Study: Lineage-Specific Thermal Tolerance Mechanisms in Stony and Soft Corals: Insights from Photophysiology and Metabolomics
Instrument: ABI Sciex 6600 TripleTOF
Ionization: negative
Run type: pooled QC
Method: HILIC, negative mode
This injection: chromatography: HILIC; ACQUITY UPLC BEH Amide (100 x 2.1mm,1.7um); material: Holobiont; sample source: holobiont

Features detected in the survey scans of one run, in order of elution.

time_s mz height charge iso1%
164 309.133 4.6e3 - -
164 246.137 3.9e3 - -
164 240.027 3.9e3 - -
164 197.958 3.7e3 - -
164 403.055 2.7e3 - -
164 595.245 2.6e3 - -
164 609.227 2.5e3 - -
164 554.099 2.4e3 - -
164 252.942 2.3e3 - -
164 319.000 2.3e3 - -
164 371.035 2.2e3 - -
164 578.242 2.1e3 - -
165 649.205 4.0e4 1 48
165 772.202 2.6e4 1 58
165 613.232 1.6e4 1 38
165 802.556 1.5e4 1 51
165 786.180 1.5e4 1 61
165 653.202 1.3e4 1 37
165 467.249 6.8e3 - -
165 665.183 4.7e3 - -
165 553.517 3.8e3 - -
165 393.226 2.9e3 - -
165 622.441 2.8e3 - -
165 796.248 2.8e3 - -
165 259.921 2.5e3 - -
165 405.054 2.3e3 - -
165 333.168 4.2e4 1 18
165 208.120 1.5e4 - -
165 607.371 8.8e3 1 39
165 452.082 7.2e3 - -
165 882.597 5.3e3 1 52
165 366.129 5.0e3 - -
165 159.030 4.6e3 - -
165 498.170 4.1e3 - -
165 468.065 3.9e3 - -
165 377.256 2.7e3 - -
166 553.266 1.2e4 1 30
166 530.143 7.9e3 - -
166 454.079 7.8e3 1 27
166 303.137 5.0e3 1 26
166 669.185 4.0e3 - -
166 297.997 3.7e3 - -
166 302.928 3.6e3 - -
166 767.398 2.5e3 - -
166 447.198 2.3e3 - -
166 580.356 2.3e3 - -
166 605.354 2.1e3 - -
167 148.863 8.2e3 - -
167 323.082 7.7e3 - -
167 393.112 7.6e3 1 30
167 433.182 6.1e3 - -
167 589.360 6.0e3 1 41
167 198.034 5.9e3 - -
167 307.093 5.7e3 - -
167 433.135 4.7e3 - -
167 469.158 4.4e3 - -
167 254.007 2.9e3 - -
167 692.130 2.5e3 - -
167 154.044 2.4e3 - -
167 501.185 2.3e3 - -
167 471.242 2.2e3 - -
168 579.339 4.3e3 - -
168 506.133 2.8e3 - -
168 838.005 2.3e3 - -
168 527.252 3.0e4 1 33
168 398.196 1.6e4 1 31
168 673.134 7.6e3 1 54
168 236.092 6.6e3 - -
168 434.303 3.3e3 - -
168 714.392 2.7e3 - -
168 343.038 2.3e3 - -
169 658.169 3.0e4 1 58
169 702.458 1.2e4 1 44
169 628.419 7.0e3 1 40
169 359.068 4.3e3 - -
169 790.310 4.3e3 1 46
169 788.311 4.0e3 - -
169 738.358 4.0e3 - -
169 682.214 3.3e3 1 57
169 774.335 3.2e3 - -
169 676.143 3.1e3 - -
169 677.143 2.8e3 - -
169 736.372 2.6e3 - -
169 772.335 2.6e3 - -
169 244.082 2.3e3 - -
169 268.093 2.2e3 - -
170 582.131 1.7e4 1 34
170 355.128 1.0e4 1 21
170 319.151 7.7e3 - -
170 561.330 5.7e3 1 42
170 640.077 2.5e3 - -
170 297.029 2.0e4 1 15
170 501.256 1.3e4 - -
170 721.154 8.2e3 1 57
170 414.190 4.8e3 1 27
170 516.128 4.7e3 - -
170 642.390 2.4e3 - -
171 466.094 7.8e3 - -
171 698.523 7.2e3 1 49
171 484.159 5.8e3 1 29
171 441.306 3.6e3 - -
171 639.244 3.4e3 - -
171 152.936 2.6e3 - -
171 345.129 2.6e3 - -
172 430.255 1.3e4 1 22
172 992.561 1.3e4 1 76
172 353.997 2.5e3 - -
173 755.489 6.6e3 1 46
173 355.990 3.3e3 - -
173 210.040 3.2e3 - -
173 273.109 3.0e4 1 16
173 260.077 1.7e4 1 15
173 505.339 1.7e4 1 32
173 555.139 1.2e4 1 25
174 242.067 3.1e4 1 11
174 742.457 2.7e4 1 42
174 241.082 1.6e4 - -
174 738.426 1.4e4 1 45
174 437.207 9.5e3 - -
174 197.093 9.4e3 - -
174 766.190 4.0e3 - -
174 213.087 3.3e3 - -
174 192.066 3.2e3 - -
174 593.237 2.5e3 - -
174 457.229 2.4e3 - -
175 393.111 6.7e3 - -
175 683.199 4.7e3 1 56
175 521.222 4.7e3 - -
175 498.172 4.3e3 - -
175 710.394 4.1e3 - -
175 712.404 3.9e3 - -
175 503.324 3.6e3 - -
175 712.233 3.3e3 - -
175 429.296 1.1e4 - -
175 716.438 9.0e3 1 42
175 366.129 7.4e3 - -
175 641.501 5.1e3 1 32
175 764.194 2.2e3 - -
176 690.258 4.0e4 1 41
176 577.300 3.7e4 - -
176 708.234 3.0e4 1 34
176 606.329 2.8e4 1 31
176 706.235 2.7e4 1 45
176 1157.702 2.7e4 1 67
176 266.103 2.0e4 - -
176 632.310 1.9e4 1 36
176 654.293 1.7e4 1 31
176 196.061 1.5e4 1 12
176 594.436 1.3e4 1 35
176 501.282 1.1e4 1 33
176 314.088 9.3e3 - -
176 327.231 9.2e3 - -
176 359.127 9.0e3 - -
176 545.349 8.8e3 - -
176 715.450 5.9e3 - -
176 696.249 5.8e3 - -
176 562.305 4.8e3 - -
176 374.175 4.4e3 - -
176 419.171 4.3e3 - -
176 993.535 3.9e3 1 66
176 623.361 3.9e3 1 35
176 640.264 3.5e3 - -
176 217.028 3.3e3 - -
176 280.119 3.3e3 - -
176 443.214 3.1e3 - -
176 394.122 2.9e3 - -
176 670.267 2.7e3 - -
176 573.229 2.7e3 - -
176 222.076 2.6e3 - -
176 613.246 2.6e3 - -
176 658.292 2.3e3 - -
176 1194.684 2.2e3 - -
176 564.305 2.2e3 - -
177 1047.525 2.4e4 1 62
177 487.239 1.9e4 1 25
177 477.308 1.8e4 - -
177 609.169 1.8e4 1 33
177 765.432 6.0e3 1 36
177 611.244 5.6e3 - -
177 316.166 5.3e3 - -
177 552.306 5.2e3 - -
177 419.166 4.2e3 - -
177 626.344 4.2e3 - -
177 457.301 3.2e3 - -
177 1086.494 3.2e3 - -
177 566.381 2.9e3 - -
177 341.064 2.7e3 - -
177 525.219 2.7e3 - -
177 407.106 2.1e3 - -
177 492.344 3.0e4 1 26
177 1025.679 2.9e4 1 60
177 1046.526 1.7e4 - -
177 478.322 9.5e3 1 18
177 276.062 9.4e3 - -
177 540.321 7.1e3 - -
177 376.187 5.6e3 - -
177 580.307 5.4e3 1 30
177 361.176 4.6e3 - -
177 584.334 4.1e3 1 31
177 642.424 4.0e3 - -
177 424.038 3.6e3 - -
178 258.061 4.1e4 1 13
178 138.055 3.1e4 - -
178 214.072 3.1e4 - -
178 174.041 2.7e4 - -
178 759.325 2.6e4 1 35
178 655.481 2.2e4 1 39
178 243.171 2.0e4 - -
178 360.094 1.9e4 1 12
178 182.045 1.9e4 - -
178 325.201 1.8e4 1 17
178 669.495 1.7e4 1 44
178 957.477 1.4e4 1 55
178 767.403 1.2e4 1 32
178 1043.504 6.7e3 - -
178 130.050 5.7e3 - -
178 492.234 5.2e3 - -
178 941.612 4.9e3 1 71
178 170.082 4.7e3 - -
178 1122.820 3.8e3 - -
178 1027.525 3.1e3 - -
178 294.039 3.0e3 - -
178 541.123 3.0e3 - -
178 153.032 2.3e3 - -
178 1061.510 2.2e3 - -
178 502.374 2.2e3 - -
179 490.328 3.6e4 1 26
179 552.365 3.3e4 1 32
179 520.326 1.4e4 1 30
179 909.548 1.2e4 1 47
179 331.113 8.8e3 - -
179 594.363 7.7e3 1 37
179 524.266 6.3e3 - -
179 250.040 4.7e3 - -
179 666.242 4.0e3 - -
179 871.569 3.8e3 1 47
179 1180.762 3.7e3 1 58
179 999.663 3.7e3 - -
179 655.402 3.1e3 - -
179 385.221 2.8e3 - -
179 514.305 3.7e4 1 27
179 531.309 1.7e4 - -
179 1007.497 1.3e4 1 49
179 614.392 7.1e3 - -
179 576.283 7.0e3 - -
179 427.291 6.3e3 - -
179 354.167 6.3e3 - -
179 195.975 5.0e3 - -
179 534.275 4.9e3 - -
179 193.978 4.0e3 - -
179 550.347 3.6e3 - -
179 140.975 3.5e3 - -
179 142.972 3.4e3 - -
179 971.523 2.3e3 - -
180 356.982 6.2e3 - -
180 409.984 5.7e3 - -
180 354.984 5.1e3 - -
180 301.982 4.9e3 - -
180 843.538 4.3e3 - -
180 557.318 3.7e3 - -
180 303.980 3.4e3 - -
180 355.983 3.3e3 - -
180 538.351 3.0e3 - -
180 329.483 2.2e3 - -
181 574.212 3.5e4 1 26
181 528.307 3.0e4 1 25
181 516.316 2.9e4 1 31
181 522.267 2.3e4 1 28
181 885.546 1.9e4 1 42
181 562.232 1.8e4 1 35
181 462.839 1.2e4 1 27
181 987.580 1.0e4 1 64
181 322.103 1.0e4 - -
181 959.547 9.8e3 1 63
181 881.517 8.8e3 1 52
181 600.379 8.8e3 - -
181 883.531 8.6e3 - -
181 512.202 7.6e3 - -
181 548.325 5.7e3 - -
181 629.464 4.5e3 - -
181 364.070 3.9e3 - -
181 366.093 3.6e3 - -
181 354.201 3.5e3 - -
181 634.161 3.2e3 - -
181 538.247 2.4e3 - -
181 616.182 2.1e3 - -
181 337.104 3.9e4 - -
181 1045.523 2.6e4 - -
181 556.220 2.2e4 1 36
181 927.617 2.2e4 1 40
181 405.096 2.2e4 1 13
181 1055.469 1.6e4 1 49
181 1083.498 1.3e4 - -
181 1081.497 1.0e4 1 69
181 342.165 9.9e3 - -
181 223.071 9.2e3 - -
181 142.051 9.1e3 - -
181 1044.510 8.6e3 - -
181 291.062 8.1e3 - -
181 355.176 7.7e3 - -
181 1085.498 6.9e3 - -
181 1025.527 6.5e3 1 48
181 160.024 5.5e3 - -
181 520.253 5.4e3 1 44
181 405.200 5.1e3 - -
181 404.182 4.9e3 - -
181 503.284 4.8e3 - -
181 578.210 4.7e3 - -
181 1079.486 4.7e3 - -
181 855.505 4.4e3 - -
181 361.122 3.4e3 - -
181 626.225 3.3e3 - -
181 148.007 3.2e3 - -
181 460.830 2.7e3 - -
182 500.276 4.0e4 - -
182 544.303 3.9e4 1 30
182 1017.489 3.3e4 1 75
182 337.139 2.7e4 1 19
182 899.590 2.2e4 1 43
182 987.677 1.6e4 1 52
182 369.227 1.6e4 - -
182 1053.465 1.4e4 1 71
182 430.091 1.2e4 - -
182 329.123 1.1e4 - -
182 474.342 9.8e3 - -
182 572.198 9.8e3 1 29
182 985.664 8.5e3 1 50
182 654.251 7.3e3 - -
182 836.542 6.1e3 - -
182 293.113 5.8e3 - -
182 153.066 4.6e3 - -
182 300.039 4.6e3 - -
182 838.559 4.1e4 1 57
182 546.181 3.8e4 1 21
182 572.378 2.3e4 - -
182 610.407 2.2e4 - -
182 556.313 1.7e4 - -
182 555.138 1.6e4 - -
182 534.200 1.5e4 1 28
182 1015.483 1.3e4 1 67
182 628.324 1.1e4 - -
182 460.282 1.0e4 1 31
182 192.958 1.0e4 - -
182 134.894 9.2e3 - -
182 759.325 8.4e3 - -
182 283.093 7.3e3 - -
182 933.517 7.1e3 - -
182 668.234 7.0e3 - -
182 675.148 6.8e3 - -
182 550.269 6.7e3 - -
182 176.980 6.5e3 - -
182 574.379 5.8e3 - -
182 394.137 4.4e3 - -
182 366.128 3.6e3 - -
182 295.078 3.2e3 - -
182 194.955 3.2e3 - -
182 796.551 2.9e3 - -
182 335.044 2.8e3 - -
182 178.978 2.8e3 - -
182 454.164 2.5e3 - -
182 483.110 2.2e3 - -
183 1027.439 4.0e4 - -
183 548.378 4.0e4 1 25
183 494.237 2.7e4 - -
183 1029.439 2.7e4 1 41
183 626.345 2.5e4 - -
183 453.272 2.0e4 - -
183 434.897 1.8e4 1 22
183 1026.442 1.7e4 - -
183 252.064 1.7e4 - -
183 246.137 1.1e4 - -
183 496.234 1.0e4 - -
183 498.262 8.9e3 - -
183 371.093 8.5e3 - -
183 554.249 7.0e3 - -
183 155.910 6.9e3 - -
183 932.522 6.6e3 - -
183 457.265 5.8e3 - -
183 254.062 5.0e3 - -
183 957.625 4.5e3 1 67
183 947.498 4.4e3 - -
183 284.110 3.7e3 - -
183 433.243 2.8e3 - -
183 429.196 2.5e3 - -
183 240.028 2.4e3 - -
183 364.139 2.3e3 - -
184 578.293 2.2e4 - -
184 570.226 1.3e4 - -
184 574.321 9.7e3 - -
184 895.557 4.8e3 - -
184 369.143 3.8e4 1 17
184 333.167 2.2e4 - -
184 676.264 6.5e3 - -
184 716.319 3.4e3 - -
185 208.119 2.6e4 1 9
185 931.614 2.3e4 1 54
185 945.666 1.7e4 1 48
185 396.162 1.7e4 - -
185 724.387 1.6e4 1 42
185 740.366 1.1e4 - -
